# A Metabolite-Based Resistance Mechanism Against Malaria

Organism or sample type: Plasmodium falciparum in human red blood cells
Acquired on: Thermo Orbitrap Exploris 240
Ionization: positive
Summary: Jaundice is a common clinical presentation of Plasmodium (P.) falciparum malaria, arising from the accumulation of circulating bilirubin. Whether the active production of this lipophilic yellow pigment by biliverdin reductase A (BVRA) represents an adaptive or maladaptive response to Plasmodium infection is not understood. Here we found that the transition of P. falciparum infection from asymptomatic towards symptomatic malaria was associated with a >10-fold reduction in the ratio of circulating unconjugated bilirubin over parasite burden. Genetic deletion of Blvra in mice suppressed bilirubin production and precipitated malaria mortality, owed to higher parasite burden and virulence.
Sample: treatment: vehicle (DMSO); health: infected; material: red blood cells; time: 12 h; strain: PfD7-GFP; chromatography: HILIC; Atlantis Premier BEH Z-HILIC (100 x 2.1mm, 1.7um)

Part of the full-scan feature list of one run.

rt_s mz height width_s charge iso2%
362 257.1468 1.3e5 15 - -
362 184.0899 6.5e4 14 - -
363 119.0829 2.5e5 14 1 -
363 184.9852 2.0e5 25 - -
363 346.2330 1.7e5 14 1 -
364 104.1068 1.1e5 59 - -
364 273.1207 7.9e4 15 - -
365 156.0718 4.8e5 4 - -
365 118.0935 6.8e4 7 - -
365 118.0660 6.3e4 5 - -
366 176.1278 4.3e5 7 - -
366 76.0391 1.6e5 22 - -
366 358.2331 1.2e5 11 1 -
366 118.0800 8.7e4 17 - -
366 118.1043 5.9e4 11 - -
367 118.0893 4.3e5 13 - -
367 118.0902 1.7e5 10 - -
367 215.1386 1.2e5 11 1 -
367 118.0925 9.3e4 11 - -
368 150.1122 2.4e5 5 - -
370 189.1312 4.1e5 11 1 -
370 177.1343 3.1e5 9 - -
370 383.1378 2.7e5 11 1 -
370 167.0125 5.9e4 101 - -
373 195.1225 2.9e5 62 - -
373 166.0860 1.6e5 88 - -
374 72.0806 1.3e5 15 - -
374 104.0526 9.6e4 13 - -
374 162.0758 9.3e4 11 - -
375 133.0315 2.0e5 13 1 -
375 60.0555 1.2e5 10 - -
375 138.0484 7.1e4 13 - -
375 155.0685 6.3e4 10 - -
375 158.0676 5.7e4 13 - -
376 79.0210 3.0e5 32 - -
377 146.1649 4.1e5 17 1 -
377 113.1071 2.1e5 40 - -
377 88.0755 1.9e5 20 - -
377 203.2227 9.0e4 13 - -
379 138.0547 5.4e5 8 - -
380 113.1071 2.2e5 6 - -
380 184.9852 2.1e5 10 - -
380 145.1333 8.6e4 17 - -
381 130.1588 2.3e5 44 - -
381 88.0755 2.0e5 7 - -
382 146.1133 1.5e5 6 - -
384 194.1172 3.2e5 24 - -
384 145.1082 5.7e4 14 - -
386 251.0692 3.5e5 12 1 6
386 97.0758 8.4e4 70 - -
386 284.2063 7.0e4 36 1 -
387 476.2496 1.6e5 8 1 -
390 223.0306 8.5e4 14 - -
392 130.1588 2.5e5 17 - -
392 171.1489 2.2e5 12 - -
394 186.1121 2.1e5 11 1 -
394 83.0602 1.8e5 36 - -
397 194.1172 3.5e5 12 - -
397 240.1802 8.2e4 33 - -
398 113.1071 2.5e5 15 - -
400 171.1489 2.1e5 6 - -
400 130.0860 1.4e5 4 - -
400 374.3007 7.9e4 38 1 -
400 115.0864 6.1e4 45 - -
402 100.1119 1.2e5 100 - -
402 90.0911 1.1e5 75 - -
402 375.3211 6.7e4 24 - -
403 175.1438 1.5e5 6 - -
404 194.1172 2.7e5 5 - -
404 242.1514 8.1e4 43 - -
404 212.1060 8.0e4 15 - -
404 184.9852 3.2e5 42 1 -
404 171.1489 2.1e5 15 - -
404 189.9874 1.5e5 6 - -
404 341.0117 8.6e4 6 - -
405 278.1165 1.8e5 9 1 -
405 168.0686 1.6e5 36 1 -
405 174.0135 1.3e5 6 - -
405 205.9613 7.9e4 6 - -
405 346.1968 7.7e4 7 - -
405 176.1318 6.2e4 7 - -
405 700.1368 5.6e4 21 - -
407 263.0084 5.9e4 13 - -
408 194.1172 1.7e5 6 - -
409 272.1060 5.7e5 14 1 5
409 202.0530 4.3e5 11 1 5
409 185.9831 2.2e5 93 - -
409 148.0966 9.0e4 12 - -
409 619.1627 6.6e4 17 - -
410 118.0830 1.3e5 4 - -
410 746.2576 1.1e5 11 1 -
410 118.0825 6.8e4 11 - -
410 131.0830 6.7e4 6 - -
411 240.0089 6.6e4 7 - -
411 241.1480 5.7e4 5 - -
412 733.2544 2.0e5 12 1 13
412 152.0679 8.3e4 5 - -
412 174.1121 7.9e4 4 - -
413 76.0940 3.6e5 11 - -
413 79.0210 2.5e5 18 - -
413 90.0547 1.5e5 10 - -
413 132.0902 8.1e4 11 - -
413 261.0377 7.3e4 10 - -
413 325.0664 6.7e4 11 - -
414 174.0498 3.8e5 6 1 -
414 88.0755 3.0e5 33 - -
414 220.0111 9.2e4 11 - -
414 417.1553 7.3e4 6 - -
414 546.2338 6.4e4 7 - -
415 84.0806 5.6e5 12 1 -
415 745.2543 2.5e5 11 - -
415 64.0156 1.7e5 17 - -
415 190.0238 1.5e5 7 - -
415 230.1132 1.1e5 10 - -
415 339.1052 1.1e5 7 - -
415 168.0418 8.5e4 7 - -
415 303.0845 8.5e4 10 - -
415 337.0664 7.2e4 10 - -
415 119.0831 7.0e4 11 - -
415 328.1386 6.6e4 16 - -
415 122.0995 6.3e4 10 - -
415 467.1424 6.3e4 6 - -
415 588.2114 5.9e4 16 - -
415 310.0618 5.9e4 15 - -
415 433.1608 5.6e4 8 - -
416 410.2256 4.2e5 7 1 -
416 152.0680 1.8e5 6 - -
416 276.1550 1.2e5 18 - -
416 281.1466 6.8e4 7 - -
416 303.1286 6.4e4 6 - -
416 162.1122 1.9e5 9 - -
416 218.1496 1.4e5 14 1 -
416 204.1338 1.1e5 16 - -
416 106.0860 9.7e4 14 - -
416 219.1449 7.4e4 9 - -
416 341.1677 6.1e4 7 - -
416 767.2357 5.8e4 13 - -
417 221.0917 1.8e5 12 1 -
417 130.0904 6.6e4 10 - -
418 119.0893 4.1e5 5 - -
419 70.0650 5.1e5 4 - -
419 83.0602 1.9e5 10 - -
419 160.1009 7.2e4 9 - -
421 162.1122 2.9e5 6 - -
421 225.1206 1.3e5 6 - -
421 244.1111 1.1e5 18 1 -
421 172.1329 9.6e4 31 - -
421 167.1540 9.5e4 56 - -
421 100.0755 6.4e4 16 - -
421 241.0945 6.2e4 6 - -
421 241.1462 5.8e4 17 - -
422 171.1489 2.2e5 15 - -
422 106.0860 1.4e5 8 - -
422 185.1282 7.9e4 8 - -
423 203.2226 2.2e5 6 - -
424 184.9852 2.8e5 6 - -
424 175.1438 2.5e5 10 1 -
424 64.0156 1.8e5 11 - -
424 684.1629 5.8e4 24 - -
425 88.0755 2.5e5 6 - -
427 116.0727 2.7e5 11 - -
427 260.9927 1.2e5 5 - -
427 330.0503 6.8e4 6 - -
427 146.0809 6.7e4 12 - -
427 399.1082 6.3e4 6 - -
428 120.0838 2.2e5 9 1 12
428 237.0866 1.8e5 11 1 -
428 731.2387 3.1e5 11 1 -
428 74.0784 3.0e5 8 - -
428 64.0156 2.0e5 21 - -
428 158.0921 1.9e5 7 - -
428 200.1278 1.3e5 15 - -
428 294.1543 1.1e5 22 - -
428 283.1318 1.0e5 10 - -
428 309.0351 8.3e4 5 - -
428 138.0523 7.9e4 6 - -
428 403.1138 7.4e4 7 - -
428 384.1436 6.3e4 4 - -
429 170.9696 2.5e5 6 - -
429 160.0342 2.3e5 6 - -
429 186.9435 1.3e5 6 - -
429 176.0081 1.0e5 6 - -
429 278.1165 7.8e4 6 - -
429 213.1231 6.1e4 8 - -
429 287.0531 5.8e4 6 - -
430 601.3181 9.7e4 6 1 -
430 116.0749 8.1e4 7 - -
433 88.0755 2.2e5 6 - -
433 189.1231 6.5e4 6 - -
434 146.1649 4.2e5 9 - -
434 203.2227 2.9e5 12 - -
434 374.3007 6.4e4 17 - -
435 194.1172 3.4e5 20 - -
437 72.0806 2.9e5 12 - -
437 494.8108 2.4e5 7 - -
438 146.1173 3.7e5 8 1 -
439 186.9807 1.3e5 82 - -
440 146.1649 4.0e5 7 - -
440 194.1172 3.7e5 5 - -
440 113.1071 3.0e5 12 1 -
440 123.0551 1.7e5 116 - -
440 184.0941 1.4e5 7 - -
440 193.0080 6.3e4 10 - -
441 86.9084 3.0e5 4 - -
441 240.1802 9.7e4 18 - -
442 144.1017 5.6e5 6 1 -
442 195.1225 2.4e5 23 - -
442 88.0755 2.4e5 9 - -
442 114.0660 2.1e5 121 1 -
442 83.0602 1.8e5 81 - -
442 114.0911 1.0e5 23 - -
442 217.1042 6.6e4 19 - -
442 117.1384 6.0e4 35 - -
442 130.1588 2.7e5 28 1 -
442 494.8109 2.1e5 5 - -
442 184.1805 1.3e5 33 - -
442 375.3210 7.6e4 16 - -
443 219.0972 2.6e5 5 1 -
443 115.1227 2.5e5 11 - -
443 162.1149 1.3e5 8 - -
443 157.1333 5.9e4 34 - -
444 184.9852 3.1e5 21 - -
444 215.1386 2.3e5 7 1 -
444 284.2063 7.9e4 32 - -
444 241.0793 5.9e4 5 - -
445 139.1227 2.2e5 90 - -
445 186.9807 1.2e5 7 - -
446 194.1172 3.6e5 12 - -
446 143.1540 8.6e4 24 - -
447 146.1649 3.8e5 6 - -
447 113.1071 3.2e5 9 - -
447 305.1477 1.8e5 4 - -
447 182.0808 1.6e5 3 - -
447 122.9239 8.8e4 6 - -
447 112.0948 7.3e4 37 - -
448 494.8107 4.4e5 6 - -
448 182.1648 9.3e4 21 - -
448 79.9895 8.8e4 6 - -
449 258.8988 7.2e4 6 - -
450 203.2227 5.4e5 7 1 -
450 103.0387 1.9e5 5 - -
450 230.1514 1.2e5 5 - -
450 368.2191 1.1e5 10 1 -
450 189.0520 9.5e4 13 - -
450 156.0419 7.0e4 14 - -
450 102.0911 6.6e4 4 - -
450 163.1093 6.2e4 5 - -
450 532.7015 6.0e4 25 - -
451 233.0782 3.1e5 9 1 8
451 202.1434 1.3e5 7 - -
451 448.7404 6.1e4 6 - -
452 277.1043 3.5e5 13 1 9
452 190.1434 9.4e4 7 - -
452 509.8759 9.1e4 13 - -
453 279.1100 5.7e5 6 1 8
453 188.1010 2.9e5 8 - -
453 321.1304 1.3e5 28 1 -
453 259.9907 8.4e4 13 - -
453 700.1366 6.6e4 13 1 -
454 257.9925 5.5e5 13 - -
454 165.0543 1.6e5 11 - -
454 425.9149 1.4e5 14 - -
454 341.9536 1.1e5 13 - -
455 232.8103 1.6e5 6 - -
455 397.8130 1.6e5 4 - -
455 481.7743 9.7e4 4 - -
455 313.8519 6.3e4 3 - -
455 60.3037 1.0e5 5 - -
456 530.2809 3.2e5 7 1 -
456 222.9402 2.2e5 5 - -
456 260.8961 1.7e5 5 - -
456 344.8572 9.5e4 6 - -
457 568.2366 1.3e5 7 1 -
458 300.0838 1.5e5 5 - -
459 166.9504 1.3e5 14 - -
459 264.0126 1.1e5 13 - -
459 258.9958 7.3e4 15 - -
459 338.0397 5.8e4 4 - -
460 192.1227 4.9e5 5 1 -
460 290.8356 2.4e5 10 - -
460 230.0785 1.9e5 6 - -
460 280.8179 1.5e5 28 - -
460 294.8488 1.2e5 10 - -
461 176.1276 3.4e5 3 - -
461 837.5933 1.6e5 13 - -
461 354.8158 7.2e4 29 - -
462 878.5747 4.2e5 14 1 86
462 122.9271 2.1e5 12 - -
462 112.8955 2.0e5 23 - -
462 882.5714 1.3e5 13 1 24
462 144.1016 8.5e4 6 - -
462 62.0599 7.0e4 9 - -
462 182.0574 7.0e4 6 - -
463 86.0598 3.2e5 5 - -
463 123.9275 2.9e5 10 - -
463 378.8040 2.8e5 9 - -
463 210.8817 2.6e5 11 - -
463 60.3037 2.3e5 9 - -
463 798.6100 2.2e5 12 1 23
463 261.1442 1.1e5 4 - -
463 836.5940 1.1e5 8 - -
463 60.5257 9.7e4 10 - -
463 69.6328 8.6e4 10 - -
463 282.8154 7.7e4 28 - -
463 72.7121 7.3e4 7 - -
463 740.3478 6.5e4 6 - -
463 194.8545 6.4e4 7 - -
464 87.0438 3.8e5 5 - -
464 630.6874 3.7e5 12 1 17
464 714.6487 2.9e5 13 1 26
464 214.0836 1.1e5 5 - -
464 122.9283 1.0e5 7 - -
464 292.8340 8.1e4 10 - -
464 232.8103 6.7e4 7 - -
465 290.8386 2.1e5 7 - -
465 79.0210 1.7e5 46 - -
465 122.9273 1.7e5 5 - -
465 838.5927 1.2e5 12 1 21
465 114.8925 6.9e4 14 - -
465 296.8409 6.6e4 9 - -
466 72.0806 1.4e5 5 - -
467 146.1649 2.1e5 4 - -
468 612.7155 7.0e4 8 - -
468 778.6397 6.2e4 6 - -
468 696.6768 6.0e4 7 - -
469 116.0704 3.9e5 41 - -
469 526.7563 2.0e5 18 1 43
469 610.7174 1.5e5 9 - -
469 276.8709 9.8e4 28 - -
469 156.0418 9.2e4 9 - -
469 694.6787 8.9e4 9 - -
470 232.8103 1.5e5 4 - -
470 397.8131 1.3e5 4 - -
470 316.7714 1.0e5 3 - -
470 481.7742 9.7e4 4 - -
470 400.7327 7.9e4 3 - -
470 313.8518 6.8e4 6 - -
470 565.7354 5.7e4 4 - -
471 444.7932 7.3e4 21 - -
472 274.8729 4.5e5 28 - -
472 233.0782 2.9e5 20 1 8
472 442.7952 2.0e5 29 - -
472 358.8340 1.9e5 28 - -
472 130.0860 1.4e5 41 - -
472 360.8322 7.0e4 13 - -
473 200.0680 1.5e5 6 - -
473 189.0520 1.1e5 29 - -
473 190.9116 1.1e5 33 - -
474 194.1172 4.2e5 21 - -
474 182.0574 9.6e4 12 - -
474 426.8213 7.0e4 11 - -
474 510.7824 7.0e4 14 - -
475 256.0812 9.3e4 10 - -
476 494.8104 5.2e5 4 - -
476 194.8545 2.0e5 4 - -
476 232.8103 1.5e5 4 - -
477 171.1489 1.9e5 30 - -
478 144.1016 5.7e5 12 1 -
478 368.2191 1.2e5 19 - -
479 114.0659 1.9e5 35 - -
479 264.8440 1.1e5 5 - -
479 342.8601 6.8e4 17 - -
479 97.0758 6.6e4 32 - -
479 118.0860 5.4e5 18 - -
479 230.0785 1.1e5 9 - -
479 242.1576 8.6e4 29 - -
479 270.8547 6.2e4 39 - -
481 494.8103 3.0e5 4 - -
481 194.8545 1.4e5 4 - -
481 232.8103 6.8e4 4 - -
484 90.0911 9.5e4 39 - -
485 616.1754 2.8e5 31 1 -
485 130.1588 2.7e5 31 - -
485 258.8989 1.2e5 11 - -
487 494.8106 5.6e5 4 - -
487 171.1489 1.9e5 16 - -
487 194.8545 8.3e4 4 - -
489 113.1071 3.4e5 41 - -
489 75.0998 3.0e5 4 - -
490 114.0911 1.0e5 31 - -
490 260.1059 6.7e4 11 - -
490 157.1332 5.6e4 31 - -
491 305.1477 5.6e5 9 1 40
491 187.1074 4.5e5 13 1 -
491 194.1172 4.0e5 10 - -
491 186.9806 1.2e5 29 - -
491 440.2496 1.0e5 24 - -
491 242.9250 6.1e4 15 - -
492 117.1384 7.2e4 30 - -
493 194.8545 8.3e4 5 - -
493 178.8806 6.2e4 7 - -
494 72.0806 2.5e5 36 - -
494 69.0446 5.8e4 41 - -
495 184.9852 3.0e5 29 - -
495 185.9831 1.5e5 29 - -
495 300.2012 7.2e4 29 - -
495 240.1802 6.3e4 18 - -
496 115.1227 3.0e5 29 - -
496 239.1486 1.8e5 29 - -
496 184.1805 1.5e5 30 1 -
